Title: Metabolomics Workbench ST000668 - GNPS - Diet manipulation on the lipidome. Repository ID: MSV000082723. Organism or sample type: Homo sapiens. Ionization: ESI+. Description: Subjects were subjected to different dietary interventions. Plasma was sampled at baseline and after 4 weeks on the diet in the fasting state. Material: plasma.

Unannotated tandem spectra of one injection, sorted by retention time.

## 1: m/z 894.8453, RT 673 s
STRONG, >20%: [607.559, 894.837]
WEAK, <20%: [523.467, 537.482, 551.496, 565.511, 579.527, 593.543, 621.574, 635.590, 649.605, 891.968]

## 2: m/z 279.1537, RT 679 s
STRONG, >20%: [56.967, 57.075, 88.112, 98.978, 116.987, 121.028, 149.022, 159.034, 177.012, 177.042, 195.017, 219.066]
WEAK, <20%: [134.995, 177.905, 195.051, 219.051, 219.089, 237.064]

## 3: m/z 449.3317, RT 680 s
STRONG, >20%: [429.370]
WEAK, <20%: [59.063, 137.055, 139.074, 149.023, 163.112, 165.090, 167.035, 177.089, 190.097, 191.073, 191.109, 203.133, 205.119, 209.082, 219.139, 279.096, 279.142, 279.160, 289.205, 373.331, 391.283, 411.361, 417.370, 436.216, 436.329, 445.363, 445.429]

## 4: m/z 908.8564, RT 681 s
STRONG, >20%: [184.073, 369.352, 429.372, 758.565, 760.583, 908.863]
WEAK, <20%: [185.075, 243.210, 391.283, 445.364, 475.304, 492.406, 523.470, 551.489, 579.531, 607.560, 635.592, 663.614, 663.646, 670.486, 670.646]

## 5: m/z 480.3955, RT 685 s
STRONG, >20%: [88.113, 89.116, 132.137, 480.394]
WEAK, <20%: [89.927, 89.961, 90.121, 91.117, 132.162, 177.106, 445.357]

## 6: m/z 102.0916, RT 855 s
STRONG, >20%: [60.047, 60.083, 102.092]
WEAK, <20%: [53.005, 57.073, 58.068, 59.901, 74.098]

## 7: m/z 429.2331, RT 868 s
STRONG, >20%: [429.237]
WEAK, <20%: [59.064, 88.113, 128.955, 165.090, 371.172, 383.330]

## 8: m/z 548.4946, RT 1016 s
STRONG, >20%: [149.059, 419.348, 475.410, 548.498]
WEAK, <20%: [57.075, 102.128, 107.049, 121.066, 163.110, 167.069, 205.120, 219.173, 227.124, 451.354, 468.386, 489.253, 531.398, 531.469]

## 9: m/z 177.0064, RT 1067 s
STRONG, >20%: [59.070, 98.977, 118.087, 119.090, 149.022]
WEAK, <20%: [54.986, 56.966, 56.974, 119.027, 119.121]

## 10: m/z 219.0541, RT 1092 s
STRONG, >20%: [56.967, 98.975, 116.986, 134.996, 177.006, 177.043, 195.016, 195.052]
WEAK, <20%: [54.988, 71.953, 71.960, 93.070, 117.024, 118.085, 133.098, 140.000, 153.008, 158.012, 158.994, 159.015, 159.035, 167.024, 177.070, 177.090, 193.075, 196.017, 203.137, 219.054]

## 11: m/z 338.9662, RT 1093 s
STRONG, >20%: [177.007, 177.043, 195.016, 195.054, 219.089, 219.176, 237.027, 237.063, 237.102, 274.973, 279.110, 279.146, 292.985, 338.967]
WEAK, <20%: [190.954, 200.057, 210.962, 219.017, 219.059, 237.081, 238.094, 253.009, 256.135, 260.081, 279.077, 280.153, 316.003, 335.034]
